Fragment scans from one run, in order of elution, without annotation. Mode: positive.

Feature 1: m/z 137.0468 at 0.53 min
   ProductMz      rel_int
     137.046          100
     122.047            9
      97.030            8
      91.052            7
      95.046            5
     110.033            5
     113.017            5
     125.962            4
     108.065            4
     127.980            4
     119.035            4

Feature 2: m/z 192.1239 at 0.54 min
   ProductMz      rel_int
     192.123          100
     173.028           12
      85.067           11
     103.093           10
     148.042           10
     160.024            9
      87.050            9
     156.100            9
     167.975            9
      91.025            8
     128.108            8
     161.030            8
     125.967            8
     130.074            7

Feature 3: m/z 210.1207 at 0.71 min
   ProductMz      rel_int
     210.118          100
      86.091           19
     147.122           14
     177.009           12
     110.067           11
     172.094           11
     114.052           10
     136.072           10
     134.085            9
     148.062            8
     181.106            8
     191.082            8
     121.063            8
     131.072            8

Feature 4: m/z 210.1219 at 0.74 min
   ProductMz      rel_int
     210.121          100
     147.113           18
     152.059           12
     116.071            8
     139.066            8
     143.123            8
     182.085            8
      87.099            7
     110.059            7
      87.042            7
     193.126            7
      86.097            6
     152.094            5

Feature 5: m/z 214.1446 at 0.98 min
   ProductMz      rel_int
     114.054          100
     214.142           66
     185.101           41
     170.079           19
     116.069           12
     196.122           12
     197.127            9
      97.099            8
     130.033            8
     117.041            8
     168.139            6
     149.040            6
     130.103            6
     133.084            5

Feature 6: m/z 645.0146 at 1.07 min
   ProductMz      rel_int
     645.015          100
     443.023           38
     609.927           38
     433.203           35
     434.174           34
     444.417           33
     317.108           31
     634.768           31
     467.059           29
     591.035           29
     247.080           26
     177.006           24
     275.078           24
     386.201           24

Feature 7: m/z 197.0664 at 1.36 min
   ProductMz      rel_int
     197.069          100
     140.046           19
     134.099           13
     187.074            8
     106.062            6
     182.047            6
     130.110            6
     154.948            5
     181.967            5
     151.146            5
     166.025            5
     179.080            5
     136.072            4
     158.001            4

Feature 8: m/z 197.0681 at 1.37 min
   ProductMz      rel_int
     197.067          100
     140.046           22
     182.039            7
     112.038            5
     139.022            5
     123.045            4
      84.080            4
     152.068            4
     136.072            4
     139.922            3
     174.975            3
     178.919            3
     116.975            3
     180.064            3

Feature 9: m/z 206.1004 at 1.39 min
   ProductMz      rel_int
     188.072          100
     146.062           33
     118.066           12
     189.075           11
     144.080           10
     143.075            8
     117.074            5
     132.080            4
     147.062            4

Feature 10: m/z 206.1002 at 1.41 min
   ProductMz      rel_int
     188.070          100
     146.061           48
     118.066           15
     143.072           15
     189.074           13
     159.093           10
     144.081            9
     115.051            9
     170.061            7
     132.079            7
     142.066            6
     147.068            4

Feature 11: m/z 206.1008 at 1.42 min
   ProductMz      rel_int
     188.071          100
     146.059           32
     189.074           11
     118.066           10
     144.080            6
     143.074            5
     170.060            5
     159.092            4

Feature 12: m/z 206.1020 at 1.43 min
   ProductMz      rel_int
     188.070          100
     146.060           54
     118.066           15
     189.073           13
     144.080           12
     142.063            7
     159.095            7
     132.081            7

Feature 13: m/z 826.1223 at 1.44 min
   ProductMz      rel_int
     622.031          100
     205.097           33
     188.072           19
     623.038           19
     146.065           18
     206.100           11
     624.034           11
     644.005           11
     197.065            8
     251.927            8
     540.009            8
     454.002            8
     793.227            7
     625.597            7

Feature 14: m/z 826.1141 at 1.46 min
   ProductMz      rel_int
     622.028          100
     205.098           18
     623.030           16
     188.068           13
     540.004           11
     206.098            7
     290.006            6
     644.011            6
     144.085            6
     621.907            5
     578.522            5
     189.078            4
     254.045            4
     146.060            4

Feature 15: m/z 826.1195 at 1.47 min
   ProductMz      rel_int
     622.030          100
     188.071           29
     623.030           25
     205.100           17
     540.010            8
     621.919            6
     477.982            5
     632.083            5
     353.963            5
     186.976            5
     159.093            4
     422.116            4
     146.056            4
     455.395            4

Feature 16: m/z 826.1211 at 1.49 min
   ProductMz      rel_int
     622.027          100
     188.072           36
     205.097           31
     623.018           13
     540.001            9
     624.024            9
     644.015            7
     189.073            6
     642.669            6
     664.438            5
     341.992            4
     249.932            4
     455.986            4
     560.048            4

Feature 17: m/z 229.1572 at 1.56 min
   ProductMz      rel_int
     116.071          100
      86.095           51
     108.030            9
     226.993            8
     158.084            7
     138.100            7
     136.079            6
     176.971            6
     136.916            6
     184.129            6
     181.944            5
     176.115            5
     123.063            5

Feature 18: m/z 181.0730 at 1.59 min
   ProductMz      rel_int
     181.070          100
      97.968           19
     124.050           15
     141.963           14
     139.966           14
     157.971           13
     135.076           11
     115.089           11
      95.973            9
     131.969            9
     163.949            9
     176.986            8
      94.064            7
     163.017            7

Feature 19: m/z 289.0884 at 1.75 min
   ProductMz      rel_int
     289.087          100
     129.099           16
     143.118           13
     230.052           12
     151.036           11
     104.056            9
     197.131            9
     114.998            8
     175.120            8
     271.076            8
     145.064            8
     155.083            7
     217.038            7
     217.152            7

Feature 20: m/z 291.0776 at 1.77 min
   ProductMz      rel_int
     289.086          100
     230.056           31
     289.169           28
     136.085           17
     151.028           15
     176.959           14
     162.095           14
     137.070           12
     218.100           12
     265.105           12
     151.095           12
     153.083           12
     181.041           12
     152.075           11

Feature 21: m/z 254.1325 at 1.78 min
   ProductMz      rel_int
     239.149          100
      89.059           66
     133.087           58
     103.039           44
     207.122           25
     121.085           16
     131.070           16
      87.042            9
     177.113            6
     235.112            6
     151.095            6
     208.125            5
     103.080            5
     147.064            4

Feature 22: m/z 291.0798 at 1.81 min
   ProductMz      rel_int
     291.083          100
     289.091           67
      86.096           24
     230.056           21
     195.061           19
     231.099           14
     171.108           13
     122.030           12
     249.013           12
     146.977           11
     215.026           11
     239.126           11
     206.114           10
     246.120           10

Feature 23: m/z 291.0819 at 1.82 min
   ProductMz      rel_int
     289.090          100
     291.083           87
     231.084           19
     163.021           13
     159.073           12
     230.054           12
     248.070           11
     115.081           11
     207.035           11
     265.095           11
     221.066           10
     262.086            9
     275.086            9
     218.106            9

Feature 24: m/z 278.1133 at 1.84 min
   ProductMz      rel_int
     276.110          100
     278.114           36
     274.001           15
     237.820           14
     193.070           11
     244.093           10
     189.145           10
     204.063           10
     125.971            9
     188.070            9
     264.023            9
     110.060            8
     170.903            8
     181.042            8

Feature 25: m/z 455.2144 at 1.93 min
   ProductMz      rel_int
     223.075          100
     322.133           59
     195.075           44
     437.206           30
     224.081           22
     294.148           21
     455.221           20
     453.198           16
     116.078           13
     378.071           13
     438.190           13
     120.062           12
     306.111           10
     337.038           10

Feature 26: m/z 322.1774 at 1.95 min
   ProductMz      rel_int
     164.071          100
     182.080           68
     136.077           37
     124.078           12
     166.085           10
     120.082            9
     165.074            7
     183.082            7
     303.138            6
     277.126            5
     152.056            4

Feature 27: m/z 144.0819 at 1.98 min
   ProductMz      rel_int
     144.080          100
     122.020            9
     137.996            6
     125.958            5
     119.976            4
      91.054            4

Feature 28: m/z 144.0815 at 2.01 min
   ProductMz      rel_int
     144.080          100
      84.960           17
     117.070           14
     122.015            6
     120.011            6
     128.050            6
     142.066            5

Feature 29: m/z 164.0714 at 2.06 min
   ProductMz      rel_int
     136.075          100
     164.071           70
     137.076            9
      93.067            8
      95.047            8
     150.013            6

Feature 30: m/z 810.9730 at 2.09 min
   ProductMz      rel_int
     188.093          100
     170.080           67
     138.054           53
     608.227           38
     168.063           30
     421.149           17
     128.071           16
     218.066           14
     126.056           13
     405.152           12
     146.082            9
     609.235            9
     423.171            8
     204.085            7

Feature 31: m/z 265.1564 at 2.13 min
   ProductMz      rel_int
     120.082          100
     265.156           23
     121.085           20
      84.079            9
     219.156            6
      94.029            5
      99.058            5
     118.087            5
     236.098            5
     246.187            5
     243.228            5
     248.121            4
     253.037            4
     208.000            4

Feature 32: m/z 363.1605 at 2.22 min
   ProductMz      rel_int
     363.162          100
     167.084            8
     182.071            7
     347.156            6
     159.084            6
     303.146            6
     189.067            5
     299.134            5
     322.050            5
     361.235            5
     247.116            4
     138.090            4
     249.127            4
     247.147            4

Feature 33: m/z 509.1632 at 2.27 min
   ProductMz      rel_int
     509.165          100
     347.146           30
     133.087           13
     507.147           13
     375.153           13
     215.139           12
     235.146           11
     309.099            9
     228.113            9
     445.249            9
     448.186            9
     247.125            8
     349.186            8
     506.230            7

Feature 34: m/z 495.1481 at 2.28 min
   ProductMz      rel_int
     495.151          100
     493.232           17
     376.211            8
     143.074            5
     250.112            5
     375.201            5
     136.074            5
     492.245            5
     209.096            4
     161.109            4
     147.076            4
     194.039            4
     330.149            4
     374.104            4

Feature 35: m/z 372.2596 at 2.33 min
   ProductMz      rel_int
     327.199          100
     372.257           88
     351.159           19
      89.059           17
     215.141           16
     133.085           16
     352.159           12
     134.094           12
     147.078           10
     280.809            8
     148.063            8
     168.068            8
     257.199            8
     370.164            7

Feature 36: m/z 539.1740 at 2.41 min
   ProductMz      rel_int
     539.173          100
     419.220           14
     537.258           11
     377.142            6
     420.230            5
     408.210            5
     450.178            5
     245.160            4
     293.127            4
     222.104            4
     284.171            4
     122.062            4
     439.242            4
     479.238            4

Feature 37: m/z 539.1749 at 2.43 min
   ProductMz      rel_int
     539.174          100
     377.144           34
     419.220           11
     537.193            8
      99.045            8
     216.100            6
     523.137            6
     311.138            6
     377.085            6
     413.261            6
     438.233            6
     536.227            6
     365.193            6
     402.174            6

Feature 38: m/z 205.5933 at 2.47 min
   ProductMz      rel_int
     183.079          100
     161.066           90
     181.039           35
     189.046           28
     148.058           24
     163.028           22
     139.053           21
     145.019           21
     184.078           12
     164.032           10
      89.058            7
     126.043            6
     196.084            6
     160.062            5

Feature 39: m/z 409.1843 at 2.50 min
   ProductMz      rel_int
     407.189          100
     349.185           13
     409.189           10

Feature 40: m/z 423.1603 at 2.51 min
   ProductMz      rel_int
     421.168          100
     423.161           35
     363.162           15

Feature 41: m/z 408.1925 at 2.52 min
   ProductMz      rel_int
     408.193          100
     349.183           47
     350.185            7

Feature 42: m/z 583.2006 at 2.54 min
   ProductMz      rel_int
     583.204          100
     483.265           12
     215.139            9
     578.263            9
     302.749            9
     351.174            9
     481.266            9
     488.122            8
     101.070            8
     199.181            8
     130.162            7
     501.288            7
     520.543            7
     180.069            7

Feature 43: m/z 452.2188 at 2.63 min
   ProductMz      rel_int
     452.219          100
     393.209           52
     394.214           11

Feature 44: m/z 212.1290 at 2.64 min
   ProductMz      rel_int
     124.075          100
     212.130           72
     138.087           16
     167.115            7
     194.120            7
     166.119            6
      87.043            5
     138.134            5
     193.120            4

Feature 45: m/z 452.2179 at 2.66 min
   ProductMz      rel_int
     452.218          100
     393.209           61
     394.216           12
     349.186            3
     133.081            3

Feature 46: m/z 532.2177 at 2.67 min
   ProductMz      rel_int
     473.145          100
     532.220           54
     319.082           24
     239.077           15
     530.158           14
     218.118           12
     327.093           12
     320.082           12
     330.216           11
     229.151           11
     217.111           10
     499.266           10
     530.235           10
     407.721           10

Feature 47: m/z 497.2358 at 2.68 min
   ProductMz      rel_int
     497.235          100
     495.239            3
     203.086            1
     305.173            1
     494.259            1
     277.109            1
     314.159            1
      89.058            1
     136.073            1
     258.124            1
     495.175            1
     199.111            1
     409.691            1
     213.123            1

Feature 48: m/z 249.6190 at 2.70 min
   ProductMz      rel_int
     227.105          100
     205.090           46
     161.066           37
     207.054           35
     233.074           27
     183.080           23
     163.028           15
     189.041           13
     225.066           13
     181.037           12
     139.053           10
     145.018           10
     218.099           10
     174.072            7

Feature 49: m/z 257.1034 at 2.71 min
   ProductMz      rel_int
     257.105          100
     147.038           41
     160.046           19
     204.074           17
     249.039           15
     178.998           13
     205.014           13
     148.040            9
     182.059            9
     146.042            7
     196.082            6
     226.085            6
     138.035            5
     235.093            5

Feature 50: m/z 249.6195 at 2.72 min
   ProductMz      rel_int
     227.105          100
     207.054           38
     205.091           31
     233.072           25
     183.078           21
     161.064           21
     189.044           17
     163.029           14
     181.038           14
     139.053           12
     196.086            7
     174.072            7
     145.019            5
     193.068            5

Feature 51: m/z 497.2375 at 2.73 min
   ProductMz      rel_int
     495.242          100
     437.236           12
     497.240           11

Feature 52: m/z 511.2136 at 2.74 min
   ProductMz      rel_int
     509.221          100
     511.215           30
     451.216           15
     393.210            5
     452.218            4

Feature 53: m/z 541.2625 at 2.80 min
   ProductMz      rel_int
     541.262          100
     539.271            4
     133.087            1
     481.265            1
     229.153            1
     305.164            1
     482.273            1
     261.141            1
     356.189            1
     490.213            1
     147.120            1
     411.096            1
     130.050            1
     376.108            1

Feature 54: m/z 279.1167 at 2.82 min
   ProductMz      rel_int
     147.038          100
     279.120           83
     205.015           47
     182.062           34
     179.001           28
     204.076           28
     235.094           24
     138.033           23
     249.037           22
     205.092           20
      89.059           13
     116.963           11
     160.045           11
     139.034           11

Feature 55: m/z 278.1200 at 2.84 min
   ProductMz      rel_int
     278.119          100
     161.064           36
     155.045           24
     249.046           20
     205.088           17
     227.101           16
     207.045           15
     225.089           13
     160.046           13
     147.042           12
     195.097           12
     197.142           12
     256.106           12
     192.108           11

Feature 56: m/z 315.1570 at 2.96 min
   ProductMz      rel_int
     315.157          100
     293.144           13
     207.053            7
     251.080            7
     233.070            6
     277.097            5
     271.131            4
     218.099            3
     189.044            2
     183.078            2
     163.028            2
     174.073            2
     240.112            2
     196.084            2

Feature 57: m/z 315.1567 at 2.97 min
   ProductMz      rel_int
     315.157          100
     293.145           12
     251.081            6
     207.054            6
     277.098            5
     233.070            5
     271.132            3
     240.113            3
     218.097            2
     183.079            2
     163.028            2
     196.086            2
     161.066            2
     189.045            2

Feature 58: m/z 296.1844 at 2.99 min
   ProductMz      rel_int
      89.059          100
     133.086           91
     124.081           30
     177.113           29
      80.055           21
     155.100           21
     146.095           15
     102.067           14
     199.127            8
     134.088            5
      87.043            5
     221.138            5
     107.071            4
     111.072            4

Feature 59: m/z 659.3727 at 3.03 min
   ProductMz      rel_int
     657.367          100
     659.373           10

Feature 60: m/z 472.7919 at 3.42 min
   ProductMz      rel_int
     133.086          100
      89.059           99
     177.113           68
     124.081           24
     155.098           24
     199.126           22
     221.138           21
     102.067           18
      80.054           13
      87.043           10
     131.071            8
     146.095            8
     243.154            7
     175.096            6

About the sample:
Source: Homo sapiens
Instrument: maXis
Study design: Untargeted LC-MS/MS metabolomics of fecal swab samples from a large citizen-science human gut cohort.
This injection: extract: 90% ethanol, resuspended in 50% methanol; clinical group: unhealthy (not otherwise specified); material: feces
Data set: AmericanGut3K dataset
